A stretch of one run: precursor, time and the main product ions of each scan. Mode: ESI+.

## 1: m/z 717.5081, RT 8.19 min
mz 81.0296 intens 16
mz 99.0816 intens 8
mz 101.0970 intens 13
mz 117.0917 intens 100
mz 121.0336 intens 7
mz 135.0993 intens 12
mz 135.1245 intens 7
mz 175.1317 intens 58
mz 186.1248 intens 22
mz 215.1425 intens 34
mz 216.1488 intens 8
mz 229.1428 intens 7
mz 233.1743 intens 37
mz 235.1799 intens 7
mz 244.1660 intens 32
mz 272.1783 intens 8
mz 273.1814 intens 15
mz 273.6955 intens 17
mz 291.2163 intens 26
mz 302.2089 intens 12
mz 365.1413 intens 8
mz 386.7703 intens 8
mz 447.3054 intens 7
mz 448.2907 intens 7
mz 487.3146 intens 8
mz 505.3222 intens 17
mz 534.3614 intens 7
mz 540.3670 intens 7
mz 619.3947 intens 6
mz 622.4297 intens 7
mz 715.3442 intens 7
mz 717.5082 intens 11

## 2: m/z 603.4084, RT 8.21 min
mz 80.9469 intens 3
mz 87.0435 intens 11
mz 99.0823 intens 6
mz 115.0767 intens 18
mz 135.1183 intens 5
mz 157.1268 intens 4
mz 203.1332 intens 5
mz 206.1375 intens 6
mz 209.0685 intens 5
mz 242.8720 intens 3
mz 245.2276 intens 4
mz 261.1062 intens 4
mz 273.6999 intens 6
mz 274.2054 intens 5
mz 304.8595 intens 6
mz 308.9844 intens 4
mz 321.2352 intens 5
mz 332.2547 intens 5
mz 352.2523 intens 4
mz 365.1382 intens 6
mz 447.2858 intens 5
mz 452.8566 intens 4
mz 477.0115 intens 4
mz 488.7231 intens 4
mz 490.8001 intens 5
mz 553.6815 intens 5
mz 592.3922 intens 4
mz 600.9379 intens 6
mz 601.3917 intens 6
mz 601.4238 intens 10
mz 601.4722 intens 8
mz 603.4074 intens 100

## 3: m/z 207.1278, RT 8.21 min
mz 83.0598 intens 9
mz 124.0881 intens 24
mz 148.0883 intens 31
mz 149.0853 intens 4
mz 165.1135 intens 41
mz 166.0987 intens 24
mz 207.1238 intens 100

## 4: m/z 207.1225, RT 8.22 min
mz 83.0650 intens 4
mz 124.0867 intens 22
mz 148.0854 intens 21
mz 149.0554 intens 4
mz 150.0575 intens 5
mz 164.1233 intens 3
mz 165.1143 intens 46
mz 166.0393 intens 3
mz 166.0976 intens 20
mz 191.0544 intens 2
mz 207.1244 intens 100

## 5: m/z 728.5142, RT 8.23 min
mz 101.0782 intens 12
mz 108.0840 intens 9
mz 117.0908 intens 72
mz 137.1060 intens 10
mz 175.1311 intens 43
mz 186.1248 intens 40
mz 195.1492 intens 12
mz 233.1747 intens 22
mz 244.1690 intens 21
mz 273.1854 intens 32
mz 291.2155 intens 17
mz 302.2084 intens 15
mz 337.1062 intens 28
mz 338.0983 intens 12
mz 365.1346 intens 14
mz 387.8085 intens 9
mz 389.2708 intens 16
mz 432.3155 intens 10
mz 433.9809 intens 9
mz 447.3204 intens 10
mz 505.3345 intens 9
mz 561.1324 intens 10
mz 563.3840 intens 10
mz 621.4303 intens 34
mz 630.9708 intens 14
mz 718.5099 intens 18
mz 725.0170 intens 20
mz 725.2758 intens 11
mz 725.5116 intens 20
mz 725.8151 intens 10
mz 726.0248 intens 100
mz 726.1882 intens 13
mz 726.5181 intens 56

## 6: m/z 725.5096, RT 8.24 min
mz 88.0485 intens 13
mz 99.0801 intens 29
mz 101.0970 intens 16
mz 108.0862 intens 22
mz 117.0903 intens 100
mz 137.1073 intens 15
mz 157.1205 intens 33
mz 166.9284 intens 18
mz 175.1367 intens 48
mz 176.1380 intens 17
mz 186.1242 intens 21
mz 233.1721 intens 39
mz 264.1848 intens 19
mz 291.2224 intens 18
mz 292.2289 intens 17
mz 298.8748 intens 13
mz 302.2034 intens 14
mz 332.1575 intens 16
mz 337.1002 intens 43
mz 365.1225 intens 17
mz 367.2726 intens 18
mz 389.2519 intens 24
mz 462.0413 intens 15
mz 489.3094 intens 13
mz 505.3544 intens 14
mz 564.3703 intens 13
mz 606.4351 intens 18
mz 625.0541 intens 14
mz 688.5078 intens 13
mz 711.7784 intens 13
mz 717.5089 intens 14
mz 718.0195 intens 25
mz 721.5791 intens 18
mz 722.5884 intens 32
mz 725.5128 intens 32

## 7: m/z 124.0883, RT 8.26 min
mz 83.0592 intens 8
mz 107.0598 intens 3
mz 115.9620 intens 3
mz 116.9670 intens 3
mz 124.0867 intens 100

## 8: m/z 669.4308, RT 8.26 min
mz 87.0450 intens 15
mz 183.0674 intens 2
mz 200.1045 intens 2
mz 203.1299 intens 6
mz 229.1447 intens 4
mz 258.1595 intens 3
mz 261.1725 intens 2
mz 287.1879 intens 4
mz 291.2026 intens 2
mz 320.2117 intens 2
mz 337.2284 intens 2
mz 356.0738 intens 2
mz 410.3535 intens 2
mz 561.0101 intens 2
mz 640.4101 intens 2
mz 646.4275 intens 3
mz 646.4674 intens 2
mz 655.4551 intens 2
mz 666.4529 intens 2
mz 666.6586 intens 2
mz 666.8189 intens 3
mz 666.8780 intens 2
mz 666.9550 intens 19
mz 667.1584 intens 2
mz 667.4570 intens 14
mz 667.5498 intens 2
mz 669.4316 intens 100

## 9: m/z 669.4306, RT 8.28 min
mz 87.0435 intens 12
mz 117.0885 intens 1
mz 145.0903 intens 4
mz 158.1319 intens 1
mz 164.9290 intens 3
mz 181.0756 intens 1
mz 190.9021 intens 2
mz 200.1225 intens 6
mz 203.1266 intens 5
mz 215.1497 intens 2
mz 229.1378 intens 1
mz 264.8483 intens 1
mz 287.1857 intens 3
mz 299.1497 intens 2
mz 359.2097 intens 2
mz 366.8083 intens 1
mz 432.2799 intens 1
mz 617.3990 intens 2
mz 635.8026 intens 2
mz 646.4296 intens 4
mz 666.6450 intens 1
mz 666.7685 intens 2
mz 666.9506 intens 28
mz 667.4585 intens 18
mz 667.8670 intens 1
mz 669.4290 intens 100

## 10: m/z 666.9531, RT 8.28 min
mz 81.0299 intens 15
mz 87.0440 intens 100
mz 117.0906 intens 8
mz 203.1314 intens 10
mz 229.1439 intens 8
mz 233.1724 intens 9
mz 241.8167 intens 7
mz 258.1604 intens 7
mz 261.1813 intens 8
mz 311.2962 intens 7
mz 317.2095 intens 5
mz 331.1385 intens 5
mz 337.1012 intens 4
mz 340.8607 intens 5
mz 355.8433 intens 4
mz 475.2838 intens 10
mz 533.3369 intens 5
mz 543.4371 intens 5
mz 609.7080 intens 6
mz 617.3985 intens 5
mz 647.4464 intens 5
mz 647.5084 intens 4
mz 648.3932 intens 4
mz 664.4797 intens 8
mz 664.9781 intens 9
mz 666.9528 intens 52

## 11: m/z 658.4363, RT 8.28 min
mz 81.0285 intens 8
mz 82.0325 intens 9
mz 87.0441 intens 100
mz 117.0733 intens 7
mz 125.0976 intens 15
mz 126.0537 intens 8
mz 139.0739 intens 7
mz 145.0813 intens 7
mz 164.9324 intens 15
mz 173.1189 intens 9
mz 175.1316 intens 7
mz 200.1186 intens 28
mz 201.1248 intens 10
mz 203.0997 intens 7
mz 203.1274 intens 26
mz 219.0350 intens 8
mz 229.1380 intens 12
mz 231.1602 intens 8
mz 233.1703 intens 11
mz 284.7062 intens 10
mz 287.1820 intens 9
mz 287.6848 intens 9
mz 308.2855 intens 7
mz 316.2064 intens 15
mz 320.8148 intens 7
mz 337.1073 intens 8
mz 339.1491 intens 7
mz 345.2327 intens 9
mz 353.0135 intens 8
mz 417.2498 intens 12
mz 428.7790 intens 7
mz 468.3290 intens 8
mz 495.2534 intens 8
mz 545.2010 intens 8
mz 613.9963 intens 12
mz 637.4047 intens 8

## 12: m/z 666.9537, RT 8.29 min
mz 81.0302 intens 5
mz 87.0441 intens 74
mz 117.0975 intens 5
mz 145.0845 intens 14
mz 200.1250 intens 21
mz 203.1290 intens 16
mz 229.1440 intens 26
mz 258.1628 intens 25
mz 261.1682 intens 9
mz 284.1672 intens 6
mz 284.7141 intens 6
mz 287.1842 intens 15
mz 316.2010 intens 9
mz 337.1058 intens 6
mz 417.2497 intens 8
mz 435.2870 intens 5
mz 483.2752 intens 5
mz 646.4294 intens 10
mz 646.9399 intens 5
mz 647.9249 intens 6
mz 664.4705 intens 17
mz 664.9797 intens 14
mz 666.9506 intens 100

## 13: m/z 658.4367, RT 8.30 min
mz 76.0779 intens 5
mz 87.0440 intens 100
mz 115.0734 intens 5
mz 117.0903 intens 13
mz 123.0435 intens 6
mz 140.0766 intens 7
mz 146.0765 intens 7
mz 159.1420 intens 7
mz 175.1360 intens 21
mz 198.9739 intens 5
mz 199.9317 intens 8
mz 200.1219 intens 41
mz 203.1287 intens 15
mz 204.1323 intens 7
mz 223.1786 intens 6
mz 229.1418 intens 17
mz 233.1745 intens 12
mz 258.1508 intens 6
mz 261.1684 intens 7
mz 287.6878 intens 10
mz 316.2083 intens 8
mz 319.2053 intens 9
mz 321.2357 intens 7
mz 327.0909 intens 5
mz 340.7602 intens 5
mz 366.2793 intens 6
mz 383.0926 intens 8
mz 387.2948 intens 8
mz 394.2907 intens 9
mz 399.2563 intens 8
mz 475.2979 intens 6
mz 546.3978 intens 6
mz 563.3571 intens 5
mz 573.3679 intens 6
mz 655.4080 intens 11
mz 655.4803 intens 5

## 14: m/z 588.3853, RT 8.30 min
mz 99.0824 intens 23
mz 157.1153 intens 8
mz 170.9457 intens 6
mz 181.9365 intens 9
mz 210.1184 intens 9
mz 222.8856 intens 6
mz 223.0899 intens 7
mz 235.1565 intens 13
mz 241.1423 intens 8
mz 273.2031 intens 6
mz 281.2962 intens 7
mz 290.8838 intens 7
mz 310.3080 intens 6
mz 311.1917 intens 8
mz 325.1898 intens 6
mz 337.0716 intens 6
mz 338.1176 intens 7
mz 349.2400 intens 9
mz 351.2401 intens 6
mz 386.7772 intens 8
mz 388.7866 intens 8
mz 405.7803 intens 10
mz 455.1688 intens 6
mz 472.1114 intens 7
mz 489.3359 intens 6
mz 491.6732 intens 7
mz 533.3290 intens 7
mz 546.2917 intens 8
mz 566.3822 intens 8
mz 586.3870 intens 8
mz 588.3873 intens 100

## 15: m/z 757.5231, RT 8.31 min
mz 85.1009 intens 3
mz 117.0904 intens 6
mz 160.1403 intens 3
mz 175.1337 intens 7
mz 181.1626 intens 2
mz 184.0763 intens 4
mz 185.0743 intens 3
mz 186.1287 intens 7
mz 187.1155 intens 4
mz 190.9006 intens 3
mz 204.0265 intens 3
mz 233.1743 intens 9
mz 255.2016 intens 2
mz 257.1571 intens 2
mz 261.1091 intens 3
mz 273.1915 intens 3
mz 337.1049 intens 3
mz 337.1273 intens 3
mz 349.2489 intens 2
mz 365.1366 intens 44
mz 366.1389 intens 9
mz 375.0466 intens 2
mz 409.1152 intens 2
mz 427.2653 intens 3
mz 429.0818 intens 3
mz 429.2829 intens 2
mz 448.2336 intens 2
mz 465.8682 intens 3
mz 587.6703 intens 3
mz 678.2723 intens 3
mz 750.7245 intens 3
mz 750.7746 intens 3
mz 755.0405 intens 15
mz 755.4972 intens 4
mz 755.5499 intens 12
mz 757.5168 intens 100

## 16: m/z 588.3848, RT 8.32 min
mz 81.0344 intens 7
mz 84.0521 intens 8
mz 87.0435 intens 6
mz 99.0450 intens 9
mz 140.0731 intens 6
mz 157.1206 intens 7
mz 172.0324 intens 6
mz 176.1331 intens 5
mz 189.1097 intens 7
mz 204.0938 intens 7
mz 206.1402 intens 6
mz 212.0936 intens 5
mz 235.1735 intens 13
mz 255.2309 intens 5
mz 264.2612 intens 5
mz 309.3329 intens 6
mz 310.3241 intens 7
mz 314.2016 intens 5
mz 318.8715 intens 6
mz 340.1816 intens 9
mz 365.1146 intens 5
mz 366.1446 intens 6
mz 386.7591 intens 5
mz 413.1692 intens 7
mz 437.1881 intens 5
mz 452.3120 intens 9
mz 514.4365 intens 7
mz 546.0895 intens 7
mz 550.9392 intens 5
mz 565.3857 intens 5
mz 585.9050 intens 10
mz 585.9415 intens 11
mz 586.5648 intens 6
mz 588.3845 intens 100

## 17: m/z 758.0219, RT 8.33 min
mz 81.0374 intens 2
mz 87.0990 intens 2
mz 117.0902 intens 5
mz 170.0897 intens 2
mz 175.1343 intens 6
mz 184.0753 intens 7
mz 215.1457 intens 4
mz 233.1901 intens 3
mz 244.1712 intens 5
mz 273.1881 intens 7
mz 322.7161 intens 2
mz 328.8490 intens 2
mz 331.2094 intens 2
mz 338.1129 intens 3
mz 365.1354 intens 27
mz 365.2240 intens 2
mz 366.1368 intens 3
mz 389.2646 intens 3
mz 497.3053 intens 2
mz 503.3215 intens 3
mz 524.3579 intens 3
mz 615.5618 intens 2
mz 641.7067 intens 2
mz 718.5076 intens 2
mz 735.5076 intens 2
mz 746.5278 intens 3
mz 755.0501 intens 12
mz 755.4581 intens 3
mz 755.5479 intens 20
mz 756.0488 intens 19
mz 756.5054 intens 9
mz 758.0184 intens 100

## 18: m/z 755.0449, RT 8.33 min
mz 117.0901 intens 33
mz 184.0765 intens 37
mz 186.1209 intens 17
mz 215.1463 intens 9
mz 244.1717 intens 16
mz 273.1842 intens 15
mz 291.2160 intens 11
mz 302.2022 intens 10
mz 313.1973 intens 11
mz 337.0988 intens 27
mz 360.2505 intens 10
mz 365.1336 intens 83
mz 396.8023 intens 10
mz 414.2818 intens 11
mz 445.2507 intens 10
mz 449.3152 intens 10
mz 506.3566 intens 10
mz 621.9039 intens 10
mz 665.7407 intens 12
mz 670.4369 intens 10
mz 676.9990 intens 12
mz 686.7992 intens 13
mz 705.0991 intens 10
mz 717.2784 intens 11
mz 752.4931 intens 11
mz 753.0786 intens 11
mz 755.0428 intens 100

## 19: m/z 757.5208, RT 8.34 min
mz 81.0317 intens 4
mz 101.0887 intens 2
mz 117.0896 intens 6
mz 175.1327 intens 5
mz 186.1252 intens 3
mz 216.1316 intens 1
mz 234.1826 intens 2
mz 273.1988 intens 4
mz 273.6981 intens 1
mz 291.2183 intens 2
mz 309.6625 intens 1
mz 331.2207 intens 2
mz 337.0975 intens 2
mz 365.1352 intens 8
mz 366.1263 intens 2
mz 389.2545 intens 2
mz 560.4627 intens 2
mz 603.4044 intens 1
mz 619.0647 intens 2
mz 621.4189 intens 1
mz 650.4772 intens 1
mz 738.5099 intens 2
mz 751.2238 intens 2
mz 754.1240 intens 1
mz 754.9676 intens 2
mz 755.0443 intens 15
mz 755.2378 intens 1
mz 755.4648 intens 2
mz 755.5466 intens 10
mz 757.5178 intens 100

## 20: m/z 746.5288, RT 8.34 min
mz 81.0318 intens 15
mz 87.0470 intens 12
mz 115.0775 intens 11
mz 117.0924 intens 100
mz 137.1053 intens 8
mz 175.1321 intens 27
mz 176.1413 intens 16
mz 186.1248 intens 39
mz 215.1432 intens 36
mz 233.1799 intens 10
mz 244.1719 intens 19
mz 255.1654 intens 8
mz 264.1875 intens 9
mz 267.1747 intens 8
mz 273.1902 intens 10
mz 274.9594 intens 10
mz 291.2108 intens 12
mz 292.2242 intens 8
mz 299.7190 intens 8
mz 302.2068 intens 10
mz 313.2033 intens 7
mz 351.7333 intens 7
mz 360.2522 intens 7
mz 389.2510 intens 10
mz 438.2885 intens 15
mz 447.3001 intens 7
mz 505.3419 intens 8
mz 563.3822 intens 14
mz 603.5361 intens 9
mz 737.5248 intens 9
mz 744.1584 intens 13
mz 744.5311 intens 11
mz 744.8431 intens 55
mz 746.5236 intens 8

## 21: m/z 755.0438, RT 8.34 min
mz 81.0300 intens 18
mz 117.0911 intens 63
mz 136.9562 intens 11
mz 175.1329 intens 27
mz 215.1699 intens 12
mz 226.0963 intens 14
mz 255.1604 intens 16
mz 271.1487 intens 12
mz 282.1852 intens 15
mz 291.2149 intens 18
mz 360.2484 intens 16
mz 365.0842 intens 15
mz 365.1348 intens 52
mz 413.2769 intens 15
mz 524.7736 intens 11
mz 669.9352 intens 18
mz 696.5704 intens 11
mz 731.6287 intens 12
mz 732.1474 intens 12
mz 753.0740 intens 39
mz 755.0384 intens 100

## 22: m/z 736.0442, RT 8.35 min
mz 81.0314 intens 8
mz 99.0778 intens 17
mz 101.0942 intens 13
mz 104.1061 intens 7
mz 108.0866 intens 9
mz 117.0906 intens 100
mz 118.0985 intens 6
mz 146.1163 intens 7
mz 157.1167 intens 14
mz 174.9612 intens 6
mz 175.1334 intens 51
mz 204.1535 intens 23
mz 233.1782 intens 38
mz 244.1649 intens 7
mz 267.1782 intens 6
mz 291.2234 intens 11
mz 305.8774 intens 11
mz 313.1927 intens 6
mz 326.7968 intens 6
mz 337.1024 intens 7
mz 364.2303 intens 7
mz 379.2411 intens 7
mz 438.2867 intens 10
mz 438.7906 intens 14
mz 447.2958 intens 7
mz 487.8309 intens 6
mz 496.3328 intens 11
mz 525.3528 intens 10
mz 669.4497 intens 9
mz 679.4508 intens 6
mz 689.4857 intens 9
mz 699.4788 intens 6
mz 715.5418 intens 6
mz 728.5144 intens 8
mz 732.6735 intens 7
mz 734.5158 intens 7

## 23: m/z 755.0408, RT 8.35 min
mz 81.0342 intens 11
mz 99.0801 intens 11
mz 117.0935 intens 41
mz 175.1382 intens 18
mz 176.1366 intens 13
mz 184.0751 intens 28
mz 215.1430 intens 22
mz 218.9186 intens 10
mz 244.1682 intens 22
mz 273.1595 intens 10
mz 273.1858 intens 18
mz 287.1836 intens 14
mz 291.2116 intens 11
mz 302.2130 intens 16
mz 313.1970 intens 18
mz 337.1016 intens 18
mz 365.1366 intens 29
mz 429.2890 intens 11
mz 438.2943 intens 13
mz 466.7544 intens 11
mz 746.5285 intens 25
mz 753.0662 intens 13
mz 753.4850 intens 10
mz 753.5201 intens 12
mz 755.0449 intens 100

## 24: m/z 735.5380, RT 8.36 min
mz 81.0322 intens 7
mz 87.0441 intens 18
mz 97.0670 intens 12
mz 99.0816 intens 24
mz 101.0977 intens 9
mz 115.0766 intens 12
mz 117.0919 intens 57
mz 146.1143 intens 6
mz 157.1194 intens 7
mz 166.1277 intens 7
mz 175.1325 intens 100
mz 184.8871 intens 7
mz 186.1218 intens 9
mz 188.7743 intens 7
mz 204.1536 intens 7
mz 215.1486 intens 7
mz 233.1770 intens 51
mz 234.1797 intens 8
mz 244.1684 intens 8
mz 291.2183 intens 17
mz 313.2020 intens 8
mz 320.7437 intens 8
mz 331.2264 intens 12
mz 349.2438 intens 7
mz 380.2131 intens 7
mz 409.2739 intens 6
mz 427.3102 intens 8
mz 438.3044 intens 7
mz 478.3488 intens 6
mz 487.8426 intens 7
mz 554.8800 intens 7
mz 570.4369 intens 7
mz 582.8949 intens 7
mz 669.4480 intens 7
mz 680.4801 intens 6
mz 733.6274 intens 8

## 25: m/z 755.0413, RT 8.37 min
mz 117.0921 intens 17
mz 118.0922 intens 13
mz 175.1326 intens 38
mz 184.0802 intens 9
mz 185.1200 intens 9
mz 186.1243 intens 10
mz 215.1445 intens 15
mz 233.1818 intens 30
mz 273.1837 intens 12
mz 302.2336 intens 10
mz 329.2512 intens 9
mz 331.2140 intens 13
mz 341.2036 intens 9
mz 349.2537 intens 14
mz 365.1383 intens 13
mz 370.2716 intens 10
mz 447.3031 intens 12
mz 737.5048 intens 16
mz 746.4668 intens 16
mz 751.5221 intens 10
mz 752.4926 intens 9
mz 755.0471 intens 100

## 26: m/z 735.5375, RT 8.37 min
mz 87.0432 intens 15
mz 101.0989 intens 14
mz 108.0846 intens 11
mz 117.0902 intens 100
mz 157.1241 intens 21
mz 166.1301 intens 11
mz 175.1342 intens 72
mz 176.1384 intens 14
mz 177.1281 intens 20
mz 186.1261 intens 13
mz 204.1526 intens 33
mz 233.1771 intens 59
mz 234.1829 intens 10
mz 247.8313 intens 20
mz 276.8950 intens 10
mz 285.2157 intens 10
mz 291.2229 intens 20
mz 337.1031 intens 19
mz 338.1041 intens 11
mz 342.2105 intens 10
mz 342.9084 intens 13
mz 349.2636 intens 19
mz 360.2387 intens 15
mz 365.1351 intens 19
mz 365.1844 intens 10
mz 381.7548 intens 11
mz 388.8167 intens 11
mz 409.2675 intens 19
mz 437.3321 intens 11
mz 450.2448 intens 15
mz 467.3076 intens 23
mz 505.3254 intens 11
mz 523.3910 intens 14
mz 525.8654 intens 10
mz 564.3849 intens 12
mz 680.4713 intens 10

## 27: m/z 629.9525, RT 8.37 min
mz 80.9465 intens 32
mz 99.0438 intens 49
mz 100.0844 intens 32
mz 104.0718 intens 48
mz 125.1006 intens 49
mz 167.1203 intens 32
mz 185.8878 intens 37
mz 200.9906 intens 37
mz 206.1339 intens 49
mz 235.1513 intens 32
mz 258.1654 intens 89
mz 262.1122 intens 31
mz 264.1832 intens 35
mz 264.8685 intens 32
mz 265.1856 intens 52
mz 277.0568 intens 35
mz 282.2816 intens 37
mz 321.2613 intens 48
mz 331.2532 intens 45
mz 337.0997 intens 37
mz 371.3372 intens 36
mz 399.3277 intens 44
mz 481.3821 intens 33
mz 531.0031 intens 32
mz 575.3635 intens 75
mz 582.7296 intens 33
mz 604.4102 intens 31
mz 609.4914 intens 44
mz 626.6061 intens 37
mz 627.2208 intens 36
mz 627.6369 intens 47
mz 628.2003 intens 32
mz 629.9459 intens 100

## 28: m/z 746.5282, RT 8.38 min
mz 81.0302 intens 15
mz 99.0802 intens 12
mz 101.0958 intens 8
mz 115.0768 intens 10
mz 117.0909 intens 100
mz 157.1155 intens 11
mz 159.1387 intens 7
mz 175.1326 intens 73
mz 176.1327 intens 9
mz 186.1244 intens 60
mz 215.1441 intens 40
mz 233.1732 intens 60
mz 244.1685 intens 9
mz 255.1588 intens 9
mz 273.1828 intens 15
mz 276.8450 intens 7
mz 291.2145 intens 13
mz 302.2061 intens 15
mz 325.2141 intens 8
mz 331.2258 intens 16
mz 389.2462 intens 14
mz 429.3046 intens 8
mz 447.2997 intens 9
mz 505.3301 intens 8
mz 545.3740 intens 9
mz 661.4403 intens 9
mz 679.4622 intens 9
mz 737.4850 intens 10
mz 743.1879 intens 10
mz 743.5286 intens 9
mz 744.1785 intens 11
mz 744.4955 intens 11
mz 744.6709 intens 7
mz 744.8451 intens 68

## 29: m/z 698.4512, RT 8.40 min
mz 81.0317 intens 8
mz 87.0439 intens 15
mz 121.0986 intens 3
mz 145.1042 intens 3
mz 190.9073 intens 5
mz 200.1214 intens 6
mz 203.1227 intens 3
mz 214.1360 intens 10
mz 229.1451 intens 11
mz 258.1620 intens 8
mz 280.0529 intens 3
mz 292.2241 intens 5
mz 301.2098 intens 5
mz 329.2481 intens 4
mz 337.1035 intens 5
mz 365.1333 intens 3
mz 382.2238 intens 3
mz 396.9845 intens 3
mz 438.9377 intens 3
mz 486.6957 intens 3
mz 598.5061 intens 4
mz 616.6044 intens 4
mz 645.7019 intens 4
mz 649.4526 intens 4
mz 669.4407 intens 3
mz 675.4557 intens 6
mz 677.4069 intens 4
mz 689.4435 intens 7
mz 694.4413 intens 3
mz 694.9794 intens 6
mz 695.4604 intens 10
mz 695.9727 intens 36
mz 696.4816 intens 35
mz 696.6852 intens 5
mz 698.4498 intens 100

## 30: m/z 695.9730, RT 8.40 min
mz 87.0227 intens 15
mz 87.0451 intens 90
mz 88.0407 intens 16
mz 95.0866 intens 14
mz 117.0914 intens 33
mz 162.9784 intens 15
mz 167.0711 intens 16
mz 175.1359 intens 33
mz 199.0182 intens 17
mz 200.1257 intens 14
mz 204.9820 intens 14
mz 229.1379 intens 16
mz 256.1483 intens 13
mz 292.2176 intens 16
mz 312.2612 intens 15
mz 337.1080 intens 19
mz 378.0286 intens 16
mz 386.3503 intens 15
mz 399.2657 intens 16
mz 457.2675 intens 15
mz 478.7377 intens 19
mz 488.4289 intens 14
mz 508.6849 intens 12
mz 559.3477 intens 13
mz 615.3458 intens 17
mz 646.4055 intens 14
mz 646.9226 intens 17
mz 675.4701 intens 31
mz 675.9537 intens 23
mz 693.4910 intens 34
mz 695.9699 intens 100

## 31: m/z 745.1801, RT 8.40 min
mz 81.0309 intens 13
mz 101.0945 intens 11
mz 115.0757 intens 31
mz 117.0928 intens 77
mz 175.1335 intens 50
mz 186.1247 intens 26
mz 203.1336 intens 13
mz 215.1452 intens 21
mz 233.1725 intens 13
mz 234.1721 intens 17
mz 244.1663 intens 53
mz 262.7091 intens 11
mz 273.1857 intens 14
mz 291.2191 intens 13
mz 302.2083 intens 13
mz 331.2159 intens 16
mz 351.2248 intens 12
mz 389.2614 intens 17
mz 421.9576 intens 9
mz 429.2826 intens 13
mz 444.8374 intens 10
mz 447.3026 intens 12
mz 466.7996 intens 11
mz 505.3286 intens 25
mz 679.4629 intens 12
mz 735.4888 intens 13
mz 737.5071 intens 18
mz 742.4693 intens 13
mz 742.5295 intens 14
mz 743.4518 intens 10
mz 743.5223 intens 16
mz 745.1785 intens 100

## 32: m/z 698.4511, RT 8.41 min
mz 81.0305 intens 3
mz 87.0438 intens 20
mz 145.0849 intens 2
mz 185.1186 intens 2
mz 190.8941 intens 2
mz 200.1234 intens 3
mz 214.0954 intens 2
mz 214.1376 intens 2
mz 229.0906 intens 3
mz 229.1433 intens 3
mz 337.1120 intens 4
mz 342.1966 intens 2
mz 345.7362 intens 3
mz 389.2693 intens 2
mz 399.2368 intens 2
mz 500.2931 intens 2
mz 533.3387 intens 2
mz 543.3193 intens 2
mz 545.3192 intens 2
mz 583.7883 intens 2
mz 638.8273 intens 2
mz 668.2521 intens 2
mz 676.4493 intens 3
mz 695.9731 intens 28
mz 696.4705 intens 18
mz 696.6658 intens 3
mz 696.8028 intens 2
mz 698.4499 intens 100

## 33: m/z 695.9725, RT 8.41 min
mz 81.0304 intens 12
mz 87.0434 intens 100
mz 99.0483 intens 10
mz 117.0922 intens 11
mz 123.0510 intens 7
mz 162.9793 intens 7
mz 203.1304 intens 9
mz 207.1288 intens 7
mz 215.1698 intens 9
mz 229.1416 intens 17
mz 232.1000 intens 8
mz 253.2497 intens 8
mz 258.1629 intens 13
mz 261.1701 intens 11
mz 286.8211 intens 7
mz 287.1724 intens 7
mz 310.3187 intens 8
mz 316.2031 intens 7
mz 316.8446 intens 7
mz 337.0885 intens 9
mz 418.2628 intens 7
mz 606.0693 intens 7
mz 675.4443 intens 16
mz 675.9376 intens 19
mz 676.4536 intens 10
mz 692.4941 intens 8
mz 692.5483 intens 9
mz 693.4947 intens 15
mz 693.5797 intens 11
mz 693.9985 intens 28
mz 695.9696 intens 69

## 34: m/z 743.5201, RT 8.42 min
mz 81.0267 intens 35
mz 87.0487 intens 42
mz 100.0781 intens 26
mz 115.0766 intens 62
mz 117.0905 intens 66
mz 118.0942 intens 41
mz 157.1207 intens 28
mz 175.1326 intens 100
mz 186.1321 intens 39
mz 215.1400 intens 34
mz 233.1769 intens 32
mz 242.1896 intens 29
mz 261.1135 intens 35
mz 273.1832 intens 57
mz 302.2125 intens 40
mz 304.1713 intens 26
mz 325.2164 intens 50
mz 331.2189 intens 41
mz 383.9286 intens 28
mz 424.3284 intens 40
mz 467.3040 intens 46
mz 503.3983 intens 38
mz 505.3354 intens 31
mz 525.3777 intens 32
mz 561.3665 intens 26
mz 563.3843 intens 27
mz 583.4235 intens 31
mz 679.4625 intens 32
mz 732.5495 intens 32
mz 737.5008 intens 46
mz 743.5265 intens 35

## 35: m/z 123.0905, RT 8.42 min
mz 122.0789 intens 15
mz 122.0994 intens 24
mz 123.0927 intens 100

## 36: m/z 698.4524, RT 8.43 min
mz 81.0305 intens 3
mz 87.0438 intens 18
mz 88.0486 intens 2
mz 101.0937 intens 3
mz 115.0756 intens 2
mz 145.0887 intens 2
mz 200.1193 intens 2
mz 203.1298 intens 4
mz 229.1419 intens 3
mz 258.1731 intens 3
mz 287.1810 intens 3
mz 311.3037 intens 2
mz 337.1051 intens 1
mz 360.2051 intens 1
mz 371.2404 intens 2
mz 399.2364 intens 2
mz 415.2276 intens 2
mz 517.2919 intens 2
mz 617.4099 intens 2
mz 649.4147 intens 2
mz 675.9446 intens 2
mz 675.9978 intens 1
mz 689.4465 intens 2
mz 691.0657 intens 2
mz 695.9784 intens 34
mz 696.4756 intens 24
mz 696.6501 intens 2
mz 698.4515 intens 100

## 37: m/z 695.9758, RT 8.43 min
mz 79.9789 intens 9
mz 81.0310 intens 15
mz 87.0437 intens 76
mz 88.0490 intens 13
mz 117.0906 intens 15
mz 145.0871 intens 18
mz 186.1137 intens 8
mz 190.9058 intens 8
mz 203.1241 intens 22
mz 229.1456 intens 10
mz 244.1672 intens 8
mz 287.1909 intens 14
mz 316.1783 intens 7
mz 345.2246 intens 12
mz 359.2038 intens 8
mz 400.3356 intens 10
mz 407.3728 intens 7
mz 466.9957 intens 7
mz 487.3368 intens 11
mz 520.9181 intens 9
mz 646.7978 intens 8
mz 661.4451 intens 7
mz 675.4515 intens 35
mz 675.9914 intens 11
mz 686.4639 intens 8
mz 690.5422 intens 8
mz 693.4862 intens 19
mz 693.9984 intens 21
mz 694.4512 intens 8
mz 695.9724 intens 100

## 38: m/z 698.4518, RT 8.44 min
mz 81.0326 intens 3
mz 87.0435 intens 18
mz 88.0483 intens 2
mz 117.0895 intens 1
mz 145.0848 intens 2
mz 190.8961 intens 1
mz 197.1138 intens 1
mz 200.1214 intens 7
mz 203.1261 intens 3
mz 229.1427 intens 4
mz 255.1640 intens 2
mz 258.1622 intens 7
mz 273.2142 intens 1
mz 287.1750 intens 2
mz 293.7332 intens 1
mz 337.1085 intens 3
mz 417.2420 intens 2
mz 423.2782 intens 1
mz 531.3223 intens 2
mz 675.4477 intens 3
mz 675.9394 intens 1
mz 676.4468 intens 2
mz 676.9565 intens 1
mz 695.6407 intens 1
mz 695.9750 intens 26
mz 696.4736 intens 26
mz 696.6528 intens 1
mz 698.4528 intens 100

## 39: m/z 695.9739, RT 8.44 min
mz 81.0322 intens 34
mz 87.0430 intens 49
mz 117.0904 intens 14
mz 145.0884 intens 8
mz 175.1294 intens 9
mz 200.1239 intens 24
mz 203.1247 intens 35
mz 203.1796 intens 8
mz 229.1423 intens 20
mz 234.1790 intens 7
mz 255.1636 intens 12
mz 299.1543 intens 10
mz 357.1614 intens 8
mz 371.2458 intens 7
mz 396.2896 intens 7
mz 425.3576 intens 7
mz 475.2802 intens 10
mz 646.4253 intens 12
mz 675.3437 intens 8
mz 675.4390 intens 19
mz 675.9401 intens 12
mz 693.4842 intens 9
mz 694.0067 intens 19
mz 695.9720 intens 100

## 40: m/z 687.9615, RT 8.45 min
mz 87.0435 intens 100
mz 88.0462 intens 5
mz 89.0594 intens 5
mz 101.0982 intens 7
mz 108.0882 intens 5
mz 117.0951 intens 11
mz 134.1265 intens 6
mz 145.0857 intens 7
mz 157.1212 intens 5
mz 159.0765 intens 5
mz 159.1336 intens 6
mz 168.0809 intens 4
mz 175.0882 intens 6
mz 175.1348 intens 11
mz 190.9001 intens 5
mz 200.1246 intens 19
mz 203.1277 intens 26
mz 204.1268 intens 5
mz 206.1402 intens 4
mz 215.1443 intens 6
mz 229.1398 intens 12
mz 233.1761 intens 6
mz 234.1397 intens 7
mz 258.1660 intens 6
mz 261.1607 intens 5
mz 287.1803 intens 6
mz 301.2982 intens 5
mz 337.0966 intens 4
mz 354.9814 intens 5
mz 367.2885 intens 5
mz 417.2510 intens 7
mz 513.3755 intens 6
mz 545.3740 intens 6
mz 648.9045 intens 7
mz 685.4454 intens 5
mz 686.4442 intens 5

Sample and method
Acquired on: maXis
Study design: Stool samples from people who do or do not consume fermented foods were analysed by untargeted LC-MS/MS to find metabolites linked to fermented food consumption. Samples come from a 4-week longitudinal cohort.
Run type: blank
Study: Danone fermentation study
Accession: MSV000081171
